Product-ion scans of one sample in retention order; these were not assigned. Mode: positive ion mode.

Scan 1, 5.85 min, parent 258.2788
99.0807, 87 / 199.1516, 54 / 219.1627, 106 / 227.1471, 66 / 240.2706, 190 / 258.2825, 999

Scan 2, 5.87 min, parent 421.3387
111.1134, 119 / 126.0585, 141 / 169.1035, 81 / 181.0788, 89 / 239.1525, 121 / 265.1430, 70 / 272.1602, 101 / 296.2999, 97 / 318.2731, 72 / 363.3372, 141 / 364.3189, 79 / 374.1438, 101 / 383.2924, 81 / 421.3354, 999

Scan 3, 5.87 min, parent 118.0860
117.4659, 200 / 117.5544, 40 / 118.0628, 197 / 118.0891, 999

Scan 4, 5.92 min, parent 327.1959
93.0715, 212 / 104.9599, 101 / 185.0233, 108 / 199.0435, 201 / 226.0218, 122 / 245.2232, 79 / 269.2126, 198 / 281.1321, 169 / 286.2784, 198 / 293.2091, 115 / 311.3002, 194 / 318.1754, 176 / 325.1895, 122 / 327.1922, 999

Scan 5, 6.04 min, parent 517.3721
85.1024, 75 / 89.0575, 67 / 114.0628, 67 / 115.0735, 72 / 117.0943, 67 / 133.0826, 120 / 134.0903, 95 / 161.0573, 70 / 177.1093, 58 / 196.2069, 61 / 243.2448, 70 / 344.2495, 61 / 459.2459, 73 / 517.3705, 999

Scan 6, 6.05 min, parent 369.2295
107.0699, 999 / 108.0776, 53 / 142.1657, 27 / 148.0958, 29 / 183.2056, 35 / 187.0238, 221 / 203.1120, 33 / 249.1522, 29 / 268.2674, 121 / 289.2754, 116 / 290.2755, 39 / 327.1860, 35 / 327.2025, 33 / 367.2518, 42

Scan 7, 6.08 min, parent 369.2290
89.0573, 170 / 99.1143, 98 / 107.0698, 999 / 108.0739, 249 / 111.0821, 90 / 187.0266, 206 / 205.0359, 80 / 251.1395, 112 / 251.1633, 99 / 268.2579, 305 / 281.2547, 82 / 289.2766, 145 / 290.2710, 91 / 327.2021, 165

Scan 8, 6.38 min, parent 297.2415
109.0985, 146 / 120.0790, 166 / 123.1173, 158 / 135.1215, 180 / 169.1246, 158 / 183.1387, 212 / 184.1385, 171 / 243.2172, 166 / 251.2325, 175 / 261.2399, 156 / 278.1866, 166 / 278.2142, 202 / 279.2286, 999 / 280.2312, 300

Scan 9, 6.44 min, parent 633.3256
111.1146, 22 / 135.0464, 19 / 177.1119, 38 / 221.0792, 18 / 265.1016, 18 / 311.2226, 18 / 335.2484, 18 / 344.2377, 20 / 513.3782, 127 / 514.3769, 44 / 553.3666, 21 / 553.4280, 97 / 554.4318, 35 / 633.3228, 999

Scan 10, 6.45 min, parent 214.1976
114.0888, 653 / 116.0352, 101 / 123.0818, 209 / 126.0897, 147 / 128.1059, 999 / 130.0828, 42 / 142.1210, 673 / 156.1371, 183 / 168.1363, 137 / 170.1575, 385 / 182.1605, 215 / 210.1727, 101 / 214.1965, 294

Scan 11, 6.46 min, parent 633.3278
89.0580, 46 / 101.0627, 49 / 165.0596, 39 / 227.1778, 42 / 271.2611, 60 / 291.1907, 42 / 291.2420, 41 / 385.2571, 47 / 513.3684, 79 / 553.4252, 181 / 554.4402, 52 / 555.4401, 89 / 631.3543, 42 / 633.3188, 999

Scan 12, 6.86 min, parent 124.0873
123.0345, 109 / 123.9676, 43 / 124.0334, 57 / 124.0873, 999

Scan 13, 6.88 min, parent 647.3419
133.0888, 20 / 177.1127, 35 / 221.1361, 11 / 239.0885, 11 / 285.2818, 12 / 329.3034, 15 / 371.2300, 12 / 527.3893, 66 / 528.4006, 16 / 567.3851, 11 / 567.4457, 198 / 568.4511, 52 / 569.4498, 15 / 647.3416, 999

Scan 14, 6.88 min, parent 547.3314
263.0472, 330 / 264.0471, 50 / 319.1074, 312 / 320.1111, 45 / 375.1703, 799 / 376.1748, 169 / 431.2306, 367 / 432.2357, 139 / 487.2956, 999 / 488.2996, 291 / 489.3064, 61 / 505.2997, 28 / 509.2725, 54 / 545.3981, 543

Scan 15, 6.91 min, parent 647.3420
89.0620, 22 / 133.0856, 93 / 177.1103, 48 / 221.1382, 23 / 239.0860, 16 / 285.2822, 22 / 329.3049, 37 / 371.2293, 37 / 527.3942, 77 / 567.3795, 17 / 567.4481, 491 / 568.4489, 137 / 569.4476, 57 / 647.3416, 999

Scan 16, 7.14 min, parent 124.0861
123.0919, 102 / 124.0409, 78 / 124.0863, 999

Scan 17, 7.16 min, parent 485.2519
89.0588, 28 / 94.0695, 15 / 177.1166, 15 / 177.1676, 15 / 187.1455, 13 / 195.1202, 137 / 229.1156, 15 / 246.2021, 16 / 275.0766, 14 / 405.2889, 22 / 405.3564, 100 / 467.3621, 13 / 482.3149, 44 / 485.2500, 999

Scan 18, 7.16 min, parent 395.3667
95.0841, 78 / 145.0940, 71 / 148.1178, 87 / 157.1063, 107 / 159.1181, 163 / 161.1309, 152 / 173.1339, 75 / 175.1481, 80 / 184.0722, 71 / 186.1401, 104 / 213.1682, 69 / 235.2479, 94 / 289.2994, 88 / 395.3704, 999

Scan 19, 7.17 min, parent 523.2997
81.0677, 33 / 131.0894, 49 / 161.0908, 28 / 281.1706, 29 / 327.2057, 36 / 383.3110, 999 / 384.3171, 356 / 441.3560, 44 / 443.3115, 30 / 463.2711, 661 / 464.2778, 189 / 465.2636, 89 / 485.2610, 52 / 521.3477, 30

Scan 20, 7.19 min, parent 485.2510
127.1435, 29 / 133.0875, 22 / 141.1673, 17 / 173.1380, 17 / 177.1063, 16 / 195.1212, 263 / 196.1245, 43 / 255.2668, 20 / 263.0416, 16 / 405.2970, 23 / 405.3538, 592 / 406.3560, 178 / 407.3615, 49 / 485.2507, 999

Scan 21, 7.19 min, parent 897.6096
177.0605, 27 / 177.1090, 32 / 353.2664, 31 / 361.3275, 92 / 362.3255, 38 / 378.3592, 34 / 383.3117, 24 / 458.3131, 41 / 463.2753, 23 / 485.2508, 48 / 529.2819, 49 / 573.3066, 41 / 895.5624, 25 / 897.6134, 999

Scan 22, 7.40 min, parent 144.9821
103.9552, 157 / 121.9656, 999 / 122.9791, 41 / 131.9637, 96 / 131.9889, 26 / 133.9600, 47 / 144.9812, 983

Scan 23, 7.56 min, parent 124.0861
123.9622, 112 / 124.0870, 999

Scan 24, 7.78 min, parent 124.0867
123.0891, 54 / 123.9643, 114 / 124.0866, 999

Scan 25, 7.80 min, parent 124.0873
123.0905, 82 / 123.9632, 121 / 124.0881, 999

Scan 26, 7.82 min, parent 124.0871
102.9577, 15 / 124.0868, 999

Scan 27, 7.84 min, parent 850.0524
228.9037, 93 / 241.1066, 61 / 339.9360, 63 / 381.2815, 68 / 395.2262, 64 / 397.3314, 63 / 403.3039, 82 / 529.3469, 63 / 635.9612, 123 / 675.9733, 124 / 808.0051, 999 / 808.9870, 236 / 809.9922, 75 / 850.0500, 424

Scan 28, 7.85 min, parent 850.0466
153.9861, 111 / 161.1302, 98 / 421.2877, 127 / 456.1194, 111 / 521.3596, 121 / 563.9761, 109 / 656.0094, 130 / 675.9922, 105 / 676.9822, 153 / 808.0073, 999 / 809.0089, 328 / 846.5665, 122 / 848.5192, 153 / 850.0427, 345

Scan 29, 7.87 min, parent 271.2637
109.0986, 150 / 152.1178, 93 / 189.1281, 76 / 213.0484, 153 / 251.2274, 207 / 253.1799, 122 / 271.2597, 999

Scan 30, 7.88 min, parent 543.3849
99.0806, 64 / 109.0254, 68 / 127.0716, 71 / 172.1197, 74 / 177.0973, 61 / 185.1361, 66 / 189.1210, 71 / 193.1578, 90 / 243.1472, 72 / 267.2459, 76 / 351.2848, 102 / 384.3298, 68 / 463.4045, 108 / 543.3839, 999

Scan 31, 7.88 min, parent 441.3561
123.1112, 119 / 139.0752, 94 / 143.0746, 91 / 149.1336, 198 / 157.1012, 111 / 161.1340, 132 / 208.1475, 112 / 209.1181, 101 / 227.1768, 98 / 275.2326, 106 / 326.1597, 105 / 425.3791, 145 / 439.3379, 102 / 441.3527, 999

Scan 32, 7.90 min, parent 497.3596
109.0998, 105 / 188.1313, 95 / 191.0876, 95 / 263.1597, 93 / 265.1389, 78 / 296.2941, 80 / 381.2821, 323 / 382.2792, 243 / 419.3777, 145 / 423.2823, 109 / 439.3130, 168 / 478.3857, 129 / 495.3505, 143 / 497.3541, 999

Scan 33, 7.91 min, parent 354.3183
113.0750, 520 / 131.0900, 139 / 145.1088, 212 / 153.1603, 136 / 216.1910, 139 / 223.2082, 157 / 239.2340, 125 / 242.2803, 195 / 271.2426, 134 / 296.0865, 241 / 313.3042, 238 / 331.3008, 961 / 332.2994, 357 / 354.3166, 999

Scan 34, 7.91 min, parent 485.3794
154.0905, 53 / 210.1207, 82 / 215.1365, 53 / 248.0345, 52 / 317.2234, 54 / 357.1561, 60 / 403.3000, 52 / 451.3959, 87 / 469.3536, 45 / 482.3694, 57 / 482.4204, 100 / 483.2231, 48 / 483.3799, 443 / 485.3795, 999

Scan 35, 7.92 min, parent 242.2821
163.1489, 57 / 165.0917, 98 / 215.1975, 153 / 242.2794, 999

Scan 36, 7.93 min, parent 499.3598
107.0829, 68 / 213.1221, 61 / 215.1797, 50 / 298.2754, 56 / 355.2871, 46 / 381.2776, 107 / 382.2779, 73 / 413.3073, 37 / 419.3669, 89 / 421.3021, 38 / 439.3190, 68 / 480.3434, 41 / 497.3622, 380 / 499.3601, 999

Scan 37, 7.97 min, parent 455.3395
95.0522, 44 / 103.0456, 29 / 161.1027, 49 / 165.1242, 28 / 173.1279, 27 / 183.1319, 33 / 216.0010, 34 / 220.1361, 28 / 256.2266, 34 / 277.1787, 35 / 437.3493, 35 / 453.3256, 115 / 453.3650, 49 / 455.3341, 999

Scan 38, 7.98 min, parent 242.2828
97.0647, 64 / 242.2821, 999

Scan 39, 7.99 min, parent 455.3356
95.0789, 52 / 109.0599, 50 / 123.1180, 40 / 183.1402, 78 / 283.2329, 62 / 319.2344, 73 / 337.1689, 53 / 346.1678, 77 / 355.1749, 54 / 401.2202, 80 / 413.2628, 39 / 438.3795, 57 / 453.3288, 303 / 455.3355, 999

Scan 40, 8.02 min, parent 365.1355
149.0201, 416 / 363.2395, 112 / 365.1308, 999

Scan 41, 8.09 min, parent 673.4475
111.1221, 33 / 133.0810, 26 / 191.1217, 30 / 199.1053, 28 / 233.1210, 31 / 235.1270, 36 / 349.1938, 48 / 367.2762, 25 / 407.1855, 70 / 555.3992, 28 / 615.4377, 121 / 638.4213, 25 / 657.4352, 31 / 673.4473, 999

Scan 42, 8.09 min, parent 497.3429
85.0961, 15 / 133.0840, 24 / 151.0765, 14 / 166.0865, 22 / 177.1139, 16 / 178.1112, 14 / 189.1586, 15 / 209.1149, 27 / 232.1246, 18 / 243.1526, 20 / 437.2650, 16 / 483.3687, 20 / 495.4044, 27 / 497.3424, 999

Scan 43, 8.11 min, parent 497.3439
177.1139, 43 / 181.0901, 36 / 187.1026, 34 / 191.1029, 20 / 194.1166, 19 / 211.0936, 20 / 231.0859, 20 / 271.1270, 24 / 399.2773, 24 / 413.2877, 29 / 465.3584, 19 / 494.5695, 24 / 495.3443, 51 / 497.3428, 999

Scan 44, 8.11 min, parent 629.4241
173.1360, 49 / 178.0935, 54 / 291.1533, 63 / 307.1418, 68 / 317.1661, 49 / 353.1745, 56 / 363.1588, 49 / 399.3682, 69 / 423.3613, 60 / 436.3629, 56 / 483.3638, 58 / 551.4233, 58 / 627.4128, 90 / 629.4238, 999

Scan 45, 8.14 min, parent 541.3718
87.0472, 753 / 109.0634, 354 / 110.0793, 300 / 203.1350, 408 / 209.1216, 354 / 217.1190, 322 / 226.2180, 300 / 275.1051, 685 / 282.3033, 659 / 466.3596, 331 / 522.4205, 358 / 539.3920, 560 / 539.5390, 493 / 541.3771, 999

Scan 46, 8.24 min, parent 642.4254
85.0982, 123 / 117.0941, 158 / 175.1377, 220 / 201.1104, 137 / 267.1782, 148 / 299.2294, 144 / 309.1819, 140 / 319.1894, 187 / 329.2857, 133 / 367.2454, 146 / 452.3655, 125 / 465.2568, 127 / 609.9154, 246 / 642.4269, 999

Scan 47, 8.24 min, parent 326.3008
103.0744, 167 / 107.0844, 181 / 111.1160, 225 / 123.1186, 134 / 167.1118, 195 / 191.1385, 181 / 209.1486, 164 / 257.2131, 159 / 267.2728, 331 / 268.2724, 142 / 285.2766, 999 / 285.7615, 95 / 286.2779, 106 / 303.2927, 97

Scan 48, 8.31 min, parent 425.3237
121.1008, 59 / 135.1145, 103 / 175.1469, 157 / 176.1470, 57 / 177.1590, 57 / 187.1161, 42 / 189.1581, 50 / 285.2736, 46 / 324.3183, 111 / 330.2911, 59 / 339.3103, 42 / 405.2291, 41 / 423.3573, 77 / 425.3237, 999

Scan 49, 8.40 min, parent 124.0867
105.9563, 21 / 124.0854, 999

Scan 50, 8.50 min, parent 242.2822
172.1690, 70 / 242.2807, 999

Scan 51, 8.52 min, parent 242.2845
210.8833, 96 / 242.2827, 999

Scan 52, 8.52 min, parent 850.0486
242.2933, 47 / 245.9355, 82 / 252.9035, 48 / 297.9142, 49 / 353.1513, 58 / 359.9449, 53 / 471.9612, 53 / 564.9573, 58 / 583.9723, 52 / 635.9592, 59 / 675.9764, 120 / 807.9989, 999 / 809.0140, 83 / 850.0408, 261

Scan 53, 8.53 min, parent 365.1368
95.0478, 120 / 95.0808, 87 / 109.0617, 95 / 205.1131, 55 / 282.8148, 89 / 296.0343, 29 / 307.1534, 113 / 331.2825, 89 / 348.3156, 87 / 363.2025, 71 / 365.1328, 999

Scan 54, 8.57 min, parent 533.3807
171.1066, 58 / 185.1094, 58 / 197.1514, 53 / 248.2115, 61 / 249.1015, 55 / 278.1833, 67 / 278.2488, 79 / 281.2961, 81 / 283.1738, 110 / 299.3041, 58 / 309.2172, 56 / 531.3672, 220 / 531.3888, 204 / 533.3798, 999

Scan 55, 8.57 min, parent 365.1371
87.0458, 999 / 149.0208, 383 / 165.1589, 720 / 181.1563, 534 / 199.1466, 639 / 221.1274, 790 / 261.1006, 581 / 345.2390, 430 / 363.2348, 453

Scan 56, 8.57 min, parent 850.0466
159.1044, 58 / 171.1185, 83 / 177.1052, 51 / 328.9628, 56 / 410.1871, 55 / 543.9506, 94 / 563.9577, 58 / 656.9785, 56 / 675.9777, 123 / 677.9813, 53 / 808.0023, 999 / 809.0201, 213 / 847.5786, 79 / 850.0435, 393

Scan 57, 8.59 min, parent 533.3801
134.0869, 59 / 142.1246, 67 / 157.1211, 82 / 175.1275, 65 / 215.1227, 64 / 228.1287, 65 / 239.1453, 75 / 247.1234, 57 / 249.1118, 67 / 253.2146, 62 / 277.1775, 70 / 415.2831, 67 / 531.3823, 194 / 533.3820, 999

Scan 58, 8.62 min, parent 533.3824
117.0958, 47 / 165.0869, 37 / 177.0831, 33 / 223.1330, 56 / 249.1031, 67 / 261.1458, 28 / 275.1383, 30 / 277.1810, 34 / 280.2600, 47 / 281.2852, 38 / 363.1689, 30 / 397.2737, 32 / 531.3495, 38 / 533.3762, 999

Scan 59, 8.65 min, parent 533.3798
100.0793, 140 / 143.0847, 107 / 149.1289, 130 / 191.1115, 105 / 245.2352, 128 / 249.1164, 126 / 259.1616, 117 / 265.1497, 107 / 275.1249, 111 / 281.2703, 138 / 299.2693, 140 / 496.2292, 128 / 531.3608, 309 / 533.3734, 999

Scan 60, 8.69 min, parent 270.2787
182.0883, 122 / 270.2784, 999

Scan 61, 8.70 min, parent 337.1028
97.0984, 149 / 128.1059, 65 / 135.1168, 75 / 142.1198, 76 / 156.1413, 53 / 184.1609, 51 / 219.0987, 56 / 292.1987, 49 / 296.2841, 59 / 298.3034, 51 / 321.2336, 52 / 321.2893, 63 / 335.2159, 120 / 337.1050, 999

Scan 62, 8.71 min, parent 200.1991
182.0456, 93 / 200.2002, 999

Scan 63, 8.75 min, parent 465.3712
153.0879, 61 / 175.1120, 112 / 177.1616, 59 / 183.1078, 82 / 194.1273, 79 / 195.1199, 61 / 209.1522, 62 / 223.0632, 74 / 266.1524, 63 / 267.1547, 73 / 283.1774, 121 / 449.3800, 69 / 463.3755, 127 / 465.3748, 999

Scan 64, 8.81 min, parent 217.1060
157.1777, 378 / 159.9624, 84 / 217.1038, 999

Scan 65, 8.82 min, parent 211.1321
99.0460, 333 / 101.0602, 437 / 113.0575, 286 / 129.0510, 128 / 131.0734, 151 / 131.1150, 115 / 133.0975, 122 / 165.1275, 43 / 175.1163, 432 / 192.1404, 130 / 193.1253, 630 / 194.1241, 380 / 195.1175, 130 / 211.1357, 999

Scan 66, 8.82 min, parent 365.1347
161.0965, 138 / 193.0823, 65 / 203.1269, 121 / 210.1538, 127 / 245.1416, 147 / 252.0710, 164 / 284.2900, 73 / 307.1664, 161 / 321.3156, 119 / 363.1816, 102 / 365.1401, 999

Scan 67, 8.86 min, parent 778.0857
101.0984, 186 / 233.1754, 121 / 297.9344, 195 / 313.2011, 133 / 389.2543, 158 / 429.9529, 122 / 449.9541, 145 / 449.9709, 133 / 541.9542, 127 / 561.9720, 169 / 693.9916, 999 / 694.9964, 146 / 736.0319, 532 / 778.0840, 246

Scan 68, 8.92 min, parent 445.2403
145.0616, 565 / 175.1470, 294 / 177.1574, 356 / 211.1660, 217 / 241.0591, 395 / 251.2278, 364 / 333.2145, 395 / 363.3159, 999 / 401.2477, 194 / 425.2252, 317 / 427.2085, 225 / 429.2790, 217 / 430.0834, 163 / 443.3307, 868

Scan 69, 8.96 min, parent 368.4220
97.0963, 59 / 139.1511, 120 / 143.1155, 103 / 150.0957, 68 / 156.0946, 92 / 205.1523, 92 / 234.2254, 80 / 246.2218, 80 / 303.3057, 64 / 309.1095, 67 / 309.2894, 68 / 323.1895, 76 / 366.3660, 238 / 368.4253, 999

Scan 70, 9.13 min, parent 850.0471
173.1546, 32 / 236.9567, 38 / 245.9365, 54 / 299.9300, 26 / 320.9159, 38 / 471.9585, 37 / 543.9620, 75 / 563.9697, 47 / 675.9744, 136 / 676.9899, 37 / 807.9975, 999 / 809.0031, 199 / 809.9978, 32 / 850.0461, 321

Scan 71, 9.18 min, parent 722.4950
233.2255, 58 / 327.0690, 66 / 383.1375, 119 / 439.2016, 482 / 440.2063, 209 / 495.2627, 520 / 496.2724, 79 / 551.3284, 214 / 552.3318, 107 / 607.3893, 311 / 608.3908, 180 / 663.4493, 999 / 664.4548, 490 / 665.4640, 91

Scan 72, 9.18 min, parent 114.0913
96.0797, 105 / 114.0900, 999

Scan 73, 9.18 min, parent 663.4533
115.1085, 94 / 251.0475, 195 / 307.1097, 85 / 327.0739, 637 / 383.1412, 541 / 439.2026, 509 / 440.2117, 442 / 495.2665, 854 / 496.2691, 527 / 551.3284, 525 / 552.3317, 150 / 607.3975, 436 / 608.3928, 211 / 663.4516, 999

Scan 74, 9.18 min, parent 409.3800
91.0518, 158 / 120.0855, 182 / 133.1046, 195 / 163.1551, 308 / 177.1667, 577 / 191.1829, 198 / 215.1802, 163 / 219.2080, 200 / 231.2115, 177 / 237.1018, 171 / 271.2511, 127 / 284.2407, 137 / 289.2150, 182 / 409.3783, 999

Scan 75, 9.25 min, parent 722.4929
117.0927, 103 / 383.1363, 135 / 439.2015, 477 / 440.2028, 131 / 441.2090, 92 / 495.2663, 537 / 496.2677, 206 / 551.3254, 500 / 552.3336, 141 / 607.3906, 418 / 608.3823, 182 / 663.4554, 999 / 664.4633, 746 / 665.4747, 105

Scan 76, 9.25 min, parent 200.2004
179.3589, 39 / 200.1991, 999

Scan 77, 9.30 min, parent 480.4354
124.0872, 83 / 165.0959, 96 / 173.1473, 64 / 185.1164, 71 / 203.1309, 71 / 226.2140, 999 / 227.2237, 184 / 244.2298, 510 / 245.2209, 76 / 254.2446, 116 / 324.3192, 51 / 387.9880, 114 / 417.2549, 52 / 463.2968, 58

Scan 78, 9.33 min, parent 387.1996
125.1318, 192 / 170.1544, 192 / 174.1045, 184 / 191.9992, 215 / 273.1003, 118 / 327.0714, 80 / 327.2900, 135 / 339.3329, 132 / 343.0416, 138 / 385.1890, 149 / 385.2265, 138 / 385.2558, 109 / 385.3343, 166 / 387.1992, 999

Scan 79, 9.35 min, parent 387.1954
127.0752, 53 / 197.0824, 154 / 256.1220, 195 / 309.2772, 284 / 327.2156, 313 / 341.1991, 166 / 342.1982, 166 / 385.2061, 215 / 385.2630, 406 / 385.2817, 394 / 387.1983, 999

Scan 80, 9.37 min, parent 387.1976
84.0816, 144 / 90.0523, 121 / 181.1267, 90 / 221.8852, 117 / 241.1438, 98 / 291.1935, 175 / 303.0793, 63 / 309.1706, 129 / 331.2892, 79 / 339.0846, 71 / 385.2743, 150 / 385.3439, 229 / 387.2006, 999

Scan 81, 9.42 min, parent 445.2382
111.0717, 107 / 177.1607, 146 / 249.1100, 117 / 249.1802, 31 / 326.9819, 107 / 363.3232, 76 / 413.3752, 104 / 429.0823, 57 / 430.0942, 104 / 443.3232, 222 / 445.2377, 999

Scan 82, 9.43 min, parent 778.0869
87.0445, 59 / 256.9620, 59 / 297.9388, 102 / 317.9237, 59 / 429.0899, 56 / 429.9491, 136 / 469.9586, 71 / 561.9797, 101 / 693.9908, 999 / 694.9905, 168 / 696.0043, 61 / 736.0356, 241 / 737.0350, 96 / 778.0839, 672

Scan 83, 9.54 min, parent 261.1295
157.1191, 147 / 167.0746, 170 / 200.1991, 182 / 203.1014, 220 / 230.1135, 50 / 261.1321, 999

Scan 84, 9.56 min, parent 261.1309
123.0807, 180 / 184.0957, 273 / 187.1164, 191 / 191.1452, 213 / 200.1993, 266 / 245.1778, 131 / 261.1272, 999

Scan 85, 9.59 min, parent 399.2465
97.0689, 999 / 101.0944, 561 / 129.0871, 648 / 133.0966, 587 / 153.0547, 455 / 199.0753, 412 / 209.0883, 622 / 271.1512, 438 / 283.1569, 359 / 296.2912, 508 / 299.1560, 981 / 352.3959, 710 / 397.1839, 464 / 397.3930, 482

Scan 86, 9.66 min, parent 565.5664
177.1053, 170 / 201.1101, 144 / 218.1199, 177 / 281.2975, 439 / 282.2796, 908 / 284.2838, 125 / 299.3072, 412 / 310.3112, 817 / 311.3191, 146 / 312.3066, 125 / 327.3351, 426 / 550.4827, 137 / 562.3472, 201 / 565.5740, 999

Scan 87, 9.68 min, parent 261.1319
185.1333, 140 / 194.1139, 171 / 214.1677, 272 / 243.0602, 162 / 259.2810, 123 / 261.1300, 999

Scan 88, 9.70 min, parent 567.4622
115.0798, 55 / 117.0962, 56 / 156.0738, 52 / 175.1326, 67 / 282.2763, 491 / 299.3039, 65 / 309.3302, 86 / 310.3088, 552 / 311.3135, 138 / 327.3414, 93 / 550.5406, 60 / 564.5754, 53 / 565.5621, 418 / 567.4579, 999

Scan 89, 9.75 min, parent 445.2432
97.0969, 198 / 99.1189, 190 / 113.1282, 169 / 127.1495, 330 / 197.1192, 65 / 205.1893, 143 / 242.1037, 140 / 310.2065, 44 / 355.3208, 99 / 359.0446, 31 / 409.2203, 133 / 426.3153, 114 / 443.3304, 583 / 445.2434, 999

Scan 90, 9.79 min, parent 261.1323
138.1056, 176 / 168.8627, 207 / 200.1917, 200 / 201.1940, 203 / 203.1387, 298 / 259.1101, 139 / 261.1348, 999

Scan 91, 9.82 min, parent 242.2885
163.1098, 219 / 164.9836, 192 / 197.9717, 55 / 197.9911, 160 / 198.8185, 100 / 224.1353, 251 / 226.0834, 160 / 242.2896, 999

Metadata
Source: Homo sapiens
MS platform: maXis
Preparation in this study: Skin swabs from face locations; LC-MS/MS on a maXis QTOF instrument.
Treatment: Colgate facial cleanser
Material: facial skin swab
Time: day 1, 24 hours after first use
Data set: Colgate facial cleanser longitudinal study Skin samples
